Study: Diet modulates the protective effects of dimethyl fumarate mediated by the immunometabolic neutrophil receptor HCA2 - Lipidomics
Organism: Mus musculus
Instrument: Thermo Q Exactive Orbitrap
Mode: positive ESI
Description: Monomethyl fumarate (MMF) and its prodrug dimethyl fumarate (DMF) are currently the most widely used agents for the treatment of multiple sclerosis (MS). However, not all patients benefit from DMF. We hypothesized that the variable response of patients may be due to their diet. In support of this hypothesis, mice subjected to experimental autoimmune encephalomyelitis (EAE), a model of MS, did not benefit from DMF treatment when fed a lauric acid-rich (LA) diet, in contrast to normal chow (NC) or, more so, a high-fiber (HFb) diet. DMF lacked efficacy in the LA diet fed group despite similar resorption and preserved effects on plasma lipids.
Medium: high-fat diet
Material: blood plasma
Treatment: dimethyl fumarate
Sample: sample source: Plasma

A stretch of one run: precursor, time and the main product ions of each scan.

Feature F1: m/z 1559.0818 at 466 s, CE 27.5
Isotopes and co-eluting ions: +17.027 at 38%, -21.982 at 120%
m/e,intensity
146.9814,85
454.9674,34
519.5591,35
595.4724,71
645.4858,100
646.4952,49
708.7929,38
735.6144,41
778.5372,49
790.3163,40
963.2795,34
1042.2446,35
1056.7834,38
1256.0599,39

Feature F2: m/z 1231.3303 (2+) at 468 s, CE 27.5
m/e,intensity
198.0893,3
337.2751,3
502.3323,2
623.5062,6
645.4879,100
646.4900,27
769.4821,36
770.4851,13
828.5539,34
829.5529,13
1479.3362,2

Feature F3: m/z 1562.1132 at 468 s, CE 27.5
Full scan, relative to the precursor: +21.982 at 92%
m/e,intensity
124.9999,3
184.0739,100
185.0775,5
645.4900,2

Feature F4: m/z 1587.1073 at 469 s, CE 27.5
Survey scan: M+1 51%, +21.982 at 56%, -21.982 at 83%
m/e,intensity
146.9822,24
184.0738,100
507.5000,9
595.4742,13
596.4745,11
597.4797,10
645.4874,13
646.4922,21
647.4980,8
709.7303,6
769.4811,8
797.9229,6
829.5650,9
1530.9528,6

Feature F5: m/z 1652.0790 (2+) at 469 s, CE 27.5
m/e,intensity
349.5674,14
428.1383,13
497.1164,13
595.4730,54
645.4883,100
719.4702,44
769.4810,50
778.5415,73
828.5588,77
829.5608,17
1324.5287,16
1385.4768,18
1480.1699,23
2791.8630,21

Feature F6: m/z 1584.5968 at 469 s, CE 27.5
m/e,intensity
146.9822,44
198.0889,7
337.2749,4
465.2365,4
573.4919,13
595.4720,63
596.4744,6
623.5085,7
645.4885,100
646.4933,8
719.4661,25
769.4807,32
778.5408,24
828.5546,24

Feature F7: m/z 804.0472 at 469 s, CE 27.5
m/e,intensity
86.0967,6
91.9493,3
146.9824,6
184.0739,100
620.4723,5

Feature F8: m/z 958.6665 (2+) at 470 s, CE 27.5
m/e,intensity
133.0858,14
177.1108,4
238.4424,4
275.1530,4
309.2796,100
310.2840,16
313.0930,4
359.0120,5
1262.4559,6

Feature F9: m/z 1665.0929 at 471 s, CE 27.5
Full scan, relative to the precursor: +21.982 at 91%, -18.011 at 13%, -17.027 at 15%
m/e,intensity
124.9997,4
146.9813,2
184.0739,100
185.0766,6
391.0500,2
525.6214,3
1200.9032,3
1364.7585,3
1481.1711,3

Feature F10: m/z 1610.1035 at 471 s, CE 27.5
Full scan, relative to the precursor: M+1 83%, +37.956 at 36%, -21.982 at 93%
m/e,intensity
146.9818,74
184.0735,25
236.9928,16
383.5162,18
402.7739,19
621.4872,78
645.4857,100
646.4952,64
664.4991,22
769.4763,33
828.5517,39
902.3785,21
989.1384,28
1105.6414,22

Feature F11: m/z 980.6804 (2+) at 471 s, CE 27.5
m/e,intensity
225.2715,5
228.6102,5
309.2800,100
310.2839,21
410.8835,6
445.3331,7
460.2794,6
645.4901,9
703.0684,7
733.8156,7
778.5615,9
961.3235,8

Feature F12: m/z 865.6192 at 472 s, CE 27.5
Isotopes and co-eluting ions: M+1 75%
m/e,intensity
71.9918,16
89.0601,19
91.9512,96
184.0737,100
230.2211,21

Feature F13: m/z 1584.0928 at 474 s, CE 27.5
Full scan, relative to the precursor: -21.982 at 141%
m/e,intensity
146.9823,48
204.5220,10
266.2505,10
468.3809,13
573.4850,18
595.4697,58
619.4716,20
621.4878,22
645.4861,100
719.4691,30
769.4815,37
778.5398,23
804.5638,18
828.5471,16

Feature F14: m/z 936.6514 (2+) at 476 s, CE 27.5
m/e,intensity
130.0055,2
131.2065,3
133.0864,13
147.5755,3
177.1126,4
198.2259,3
309.2794,100
309.3137,6
310.2843,19
337.7499,4
341.2503,5
479.9240,5
550.5005,5
592.2604,6

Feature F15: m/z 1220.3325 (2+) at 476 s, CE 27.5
m/e,intensity
236.2037,16
261.8324,18
268.6334,16
517.4078,18
538.2582,19
621.4875,68
622.4948,28
623.4984,32
645.4860,100
646.4911,63
745.4740,30
769.4839,26
804.5593,28
829.5573,32

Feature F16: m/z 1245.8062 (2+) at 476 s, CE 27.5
m/e,intensity
211.5991,19
339.1485,19
513.8845,19
528.0832,24
561.5706,22
621.4876,100
622.4923,60
663.4778,19
745.4851,33
746.4902,36
804.5551,72
805.5588,47
846.5348,22
1793.1509,26

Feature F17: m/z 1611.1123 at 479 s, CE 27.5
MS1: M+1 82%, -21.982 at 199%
m/e,intensity
146.9821,81
599.5066,19
621.4862,89
622.4870,56
645.4868,100
646.4927,67
745.4799,18
746.4877,22
769.4750,30
770.4872,17
804.5552,23
805.5622,14
828.5552,17
829.5524,17

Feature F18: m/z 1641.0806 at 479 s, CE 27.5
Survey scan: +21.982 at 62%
m/e,intensity
124.9995,2
146.9815,3
184.0739,100
185.0764,4
596.4769,2
621.4889,4
622.4894,3
804.5516,3
864.5480,2

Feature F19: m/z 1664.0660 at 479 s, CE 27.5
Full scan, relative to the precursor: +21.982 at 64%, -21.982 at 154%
m/e,intensity
146.9819,54
155.5513,7
184.0739,100
300.5871,8
599.5030,26
621.4880,66
622.4923,35
696.5159,10
745.4931,19
746.4839,25
804.5527,22
1076.1604,13

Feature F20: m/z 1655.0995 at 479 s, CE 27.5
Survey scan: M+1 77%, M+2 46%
m/e,intensity
146.9823,55
173.3357,11
184.0741,35
327.5935,11
354.4271,13
498.5382,14
621.4893,100
622.4965,48
745.4810,44
746.4856,28
804.5626,47
805.5607,18
1078.5187,15
1582.8168,17

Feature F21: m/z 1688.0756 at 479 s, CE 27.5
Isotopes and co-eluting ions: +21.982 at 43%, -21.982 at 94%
m/e,intensity
146.9818,52
184.0735,100
255.8133,15
455.2784,19
553.7721,18
561.2121,18
608.4555,17
621.4914,75
622.4924,39
625.6389,19
645.4876,46
646.4933,27
745.4832,26
804.5625,27

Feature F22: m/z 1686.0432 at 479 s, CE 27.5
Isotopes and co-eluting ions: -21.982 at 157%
m/e,intensity
123.4715,16
146.9821,100
184.0742,36
187.8591,18
599.5076,59
613.5411,26
621.4872,86
622.4935,72
645.4941,39
646.4877,32
745.4860,73
746.4830,33
804.5533,29
1184.2302,33

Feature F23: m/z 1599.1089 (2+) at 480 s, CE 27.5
m/e,intensity
279.7767,14
340.5899,14
381.8544,13
621.4882,100
622.4931,36
645.4881,39
646.4847,19
745.4765,49
746.4822,28
769.4885,20
770.4762,15
804.5560,72
805.5643,27
2878.2224,18

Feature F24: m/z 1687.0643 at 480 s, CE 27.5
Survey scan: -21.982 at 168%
m/e,intensity
146.9814,89
184.0728,63
230.3408,18
302.1908,18
305.5542,20
404.3974,25
595.4692,23
599.5156,25
621.4877,100
622.4886,50
645.4899,64
826.0563,24
1113.1825,27
1402.2321,25

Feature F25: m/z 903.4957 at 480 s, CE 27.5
m/e,intensity
88.0975,6
89.0601,10
91.9485,14
91.9547,19
130.0692,7
157.0540,7
286.9905,100
490.2893,7
602.0308,7
652.4046,9
789.3092,8
825.7458,8
903.4960,18

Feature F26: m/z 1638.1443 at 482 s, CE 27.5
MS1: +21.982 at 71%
m/e,intensity
124.9997,4
146.9816,6
184.0739,100
318.9786,2
326.6944,2
389.8859,2
599.5021,2
621.4874,5
807.4716,3

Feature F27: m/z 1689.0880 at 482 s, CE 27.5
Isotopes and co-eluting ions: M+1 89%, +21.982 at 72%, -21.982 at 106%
m/e,intensity
146.9821,41
184.0736,27
220.3208,5
257.2630,5
260.8104,5
313.3815,5
429.7602,6
434.5826,6
450.8205,6
537.0150,6
599.5079,19
621.4867,100
745.4877,28
804.5555,24

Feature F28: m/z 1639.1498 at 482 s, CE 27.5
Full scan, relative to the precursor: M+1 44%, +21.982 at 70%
m/e,intensity
125.0002,2
146.9819,5
184.0739,100
185.0772,6
198.0887,2
621.4874,7
645.4915,3
646.4787,2
745.4808,2
804.5505,3
819.1180,2
1285.5078,3
1593.3799,2

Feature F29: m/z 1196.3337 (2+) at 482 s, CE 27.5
m/e,intensity
465.2413,5
596.4622,4
599.5078,23
600.5132,13
621.4866,100
622.4901,51
623.5000,8
745.4798,52
746.4849,33
747.4871,6
804.5550,57
805.5579,39
1335.5598,5
1588.8071,5

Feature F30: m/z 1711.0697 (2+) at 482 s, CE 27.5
m/e,intensity
245.2175,6
297.2598,6
402.0511,6
599.5115,15
621.4880,100
645.4913,11
745.4838,46
787.1431,9
804.5559,66

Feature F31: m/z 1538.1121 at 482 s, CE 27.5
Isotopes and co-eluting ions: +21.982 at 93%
m/e,intensity
184.0738,100
185.0766,7
259.0048,4
336.2571,4
351.5019,4
552.1194,4
757.5674,4
1107.3153,4
1197.8151,4
1297.0881,5
1441.8857,5

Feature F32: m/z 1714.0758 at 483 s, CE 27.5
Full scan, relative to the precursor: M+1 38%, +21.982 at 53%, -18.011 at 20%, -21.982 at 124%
m/e,intensity
146.9818,69
161.6730,14
184.0732,65
258.5222,17
269.1976,17
621.4911,58
622.4901,60
623.5007,36
645.4876,100
745.4753,38
804.5543,27
893.4504,21
1013.5566,28
1172.4434,24

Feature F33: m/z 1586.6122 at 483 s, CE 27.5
m/e,intensity
146.9822,44
184.0739,4
198.0893,4
465.2398,5
599.5064,21
600.5130,3
621.3387,2
621.4868,100
622.4930,14
745.4792,39
746.4827,5
804.5551,30
804.6968,2
805.5530,6

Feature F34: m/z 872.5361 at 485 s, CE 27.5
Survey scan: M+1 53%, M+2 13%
m/e,intensity
69.0504,2
69.0538,5
81.0703,3
86.0967,33
89.0602,2
91.9534,4
95.0854,2
146.9822,98
465.2398,5
599.5039,22
621.4869,100
745.4808,33
804.5544,23

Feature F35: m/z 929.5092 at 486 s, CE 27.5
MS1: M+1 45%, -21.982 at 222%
m/e,intensity
91.9526,7
286.9589,3
286.9910,100
305.0019,4
309.2783,4
321.7800,3
328.0192,4
390.6855,3
463.2231,3
485.2036,5
602.2515,3
693.3535,3
719.1976,3
929.5167,21

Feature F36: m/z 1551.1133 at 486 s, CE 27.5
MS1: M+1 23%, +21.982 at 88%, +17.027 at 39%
m/e,intensity
124.2927,5
137.2073,7
170.2712,6
184.0739,100
260.9755,11
470.8292,11
498.8963,10
904.4703,12

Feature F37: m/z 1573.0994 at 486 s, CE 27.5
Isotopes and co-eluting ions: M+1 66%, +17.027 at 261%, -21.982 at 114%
m/e,intensity
110.4263,30
132.0699,34
146.9820,100
231.5954,38
464.4308,46
607.4658,72
622.4971,75
635.8608,57
745.4800,72

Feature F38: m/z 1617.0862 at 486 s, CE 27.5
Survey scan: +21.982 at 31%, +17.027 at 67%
m/e,intensity
144.5008,6
146.9819,7
151.5954,5
159.0934,7
161.3381,5
163.2030,5
184.0738,100
185.0758,6
273.0641,9
390.0187,9
525.1524,9
753.6574,11

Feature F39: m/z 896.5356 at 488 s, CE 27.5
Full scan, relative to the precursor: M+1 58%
m/e,intensity
73.0692,4
86.0967,30
91.9509,13
114.8757,4
131.1624,4
135.1419,5
146.9824,47
568.9834,5
623.5078,11
645.4877,100
769.4793,20
828.5481,14

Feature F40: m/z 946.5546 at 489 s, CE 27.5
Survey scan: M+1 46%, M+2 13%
m/e,intensity
85.9811,10
86.0969,29
91.9506,50
146.9827,31
499.6567,11
695.5046,100
819.4977,22

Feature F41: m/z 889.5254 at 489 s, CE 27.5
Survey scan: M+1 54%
m/e,intensity
86.0968,44
91.9507,97
95.8659,18
146.9824,80
242.0105,18
349.2125,21
406.6650,22
564.1738,22
621.4882,100
706.5470,43
745.4755,43
804.5492,32

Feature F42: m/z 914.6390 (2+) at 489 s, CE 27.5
m/e,intensity
133.0859,13
146.9811,7
309.2798,100
310.2839,8
482.0518,6
621.4908,15
646.4910,16
678.3823,7
980.7842,8
1060.6448,8
1214.1018,8
1338.4537,9
1358.5591,8
1389.1333,9

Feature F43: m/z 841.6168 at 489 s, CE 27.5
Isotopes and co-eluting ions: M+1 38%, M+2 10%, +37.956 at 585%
m/e,intensity
91.9477,43
91.9538,65
155.9491,22
184.0742,100
309.2779,32
729.4987,24

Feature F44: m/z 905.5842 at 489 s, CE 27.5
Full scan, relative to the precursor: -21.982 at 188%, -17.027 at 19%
m/e,intensity
75.0738,6
91.9502,34
133.0853,7
146.9818,7
286.9907,100
296.1211,7
596.6371,8
722.5219,11

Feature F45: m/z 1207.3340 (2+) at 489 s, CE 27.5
m/e,intensity
170.9163,20
197.1738,24
266.0120,27
396.0190,28
453.0349,33
484.3188,28
621.4886,100
645.4875,59
745.4794,41
804.5548,46
1758.5875,46
1884.4222,44
1935.3724,45
2343.2769,47

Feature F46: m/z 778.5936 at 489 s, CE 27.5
m/e,intensity
67.0548,2
71.0732,2
81.0702,3
86.0966,36
91.9533,5
95.0861,2
121.1014,3
146.9822,100
184.0739,46
185.0779,4
188.0087,3
573.4905,18
595.4709,53
719.4615,10

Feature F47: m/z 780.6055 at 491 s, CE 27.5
m/e,intensity
86.0967,8
146.9821,8
184.0739,100
597.4788,5

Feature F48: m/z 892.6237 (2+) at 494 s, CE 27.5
m/e,intensity
125.9272,7
133.0861,12
134.1948,6
137.4452,6
139.3522,6
171.1353,7
261.8497,9
285.0661,9
309.2796,100
310.2822,13
324.1708,12
441.1264,10
927.5715,13

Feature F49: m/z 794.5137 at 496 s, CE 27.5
m/e,intensity
86.0967,5
162.9561,2
184.0740,100

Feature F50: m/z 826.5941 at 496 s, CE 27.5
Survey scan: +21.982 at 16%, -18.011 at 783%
m/e,intensity
86.0967,5
91.9534,7
125.0002,3
146.9824,2
184.0739,100
309.8006,2
519.6018,2
643.4716,3
807.0878,2

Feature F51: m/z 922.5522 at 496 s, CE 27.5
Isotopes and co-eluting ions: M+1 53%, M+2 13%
m/e,intensity
86.0969,28
91.9479,20
91.9545,27
134.0577,5
146.9820,45
245.1867,6
309.2798,8
338.7616,6
423.1273,7
649.5205,12
671.5036,100
795.4901,20
839.0451,7
854.5596,10

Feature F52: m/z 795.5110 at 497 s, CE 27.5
m/e,intensity
86.0966,5
162.9557,2
184.0739,100
185.0775,13

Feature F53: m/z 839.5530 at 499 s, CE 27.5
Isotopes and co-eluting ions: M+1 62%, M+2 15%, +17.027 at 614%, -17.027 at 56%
m/e,intensity
72.9278,27
82.0338,35
91.9499,100
232.1920,33
257.0204,32
357.8385,33
498.1253,33
650.6010,32

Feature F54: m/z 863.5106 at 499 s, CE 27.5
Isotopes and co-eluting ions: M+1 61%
m/e,intensity
83.0054,13
86.0968,41
91.9482,66
91.9548,57
146.9822,59
272.7507,15
573.4893,16
595.4686,100
719.4637,29
778.5255,17

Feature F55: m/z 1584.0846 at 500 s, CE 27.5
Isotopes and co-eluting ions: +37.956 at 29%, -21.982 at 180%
m/e,intensity
146.9818,46
184.0733,11
198.0902,18
572.7750,12
595.4717,100
644.5426,25
645.4850,98
719.4664,38
768.5418,13
769.4885,40
778.5388,42
793.5374,13
828.5656,22
1442.0527,16

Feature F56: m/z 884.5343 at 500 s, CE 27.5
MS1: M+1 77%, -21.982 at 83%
m/e,intensity
91.9480,40
91.9533,66
146.9818,44
184.0738,74
185.0775,25
230.2050,26
283.0199,100
322.7820,24
327.1944,26
384.7238,25
456.3738,31
527.7695,32
633.4847,56
673.8059,28

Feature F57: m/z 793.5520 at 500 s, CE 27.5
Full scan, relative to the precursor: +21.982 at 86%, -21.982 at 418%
m/e,intensity
86.0965,46
91.9535,31
146.9823,100
179.8829,9
184.0736,69
185.0771,14
295.9720,10
542.4938,73
568.3315,10
610.4854,31
614.3096,12
643.6263,12
666.4824,51
725.5554,13

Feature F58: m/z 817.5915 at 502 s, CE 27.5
m/e,intensity
58.0230,2
86.0968,6
91.9484,9
91.9549,7
103.1389,2
110.9952,2
146.9823,3
162.9626,2
184.0740,100
185.0773,13
193.1279,2
332.8437,2
591.2401,3
634.4866,5

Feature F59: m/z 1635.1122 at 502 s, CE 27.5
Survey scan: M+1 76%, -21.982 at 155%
m/e,intensity
146.9822,24
198.0898,5
513.2401,3
623.5044,10
624.5066,5
644.5437,3
645.4868,100
646.4905,57
647.4989,2
768.5314,2
769.4796,38
770.4838,25
828.5555,17
829.5568,12

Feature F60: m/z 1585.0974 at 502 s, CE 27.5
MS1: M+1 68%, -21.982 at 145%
m/e,intensity
146.9823,58
184.0734,13
542.4891,20
595.4714,72
596.4781,37
645.4875,100
646.4899,72
719.4664,22
720.4670,18
769.4819,39
770.4809,27
778.5430,14
779.5441,14
829.5643,18
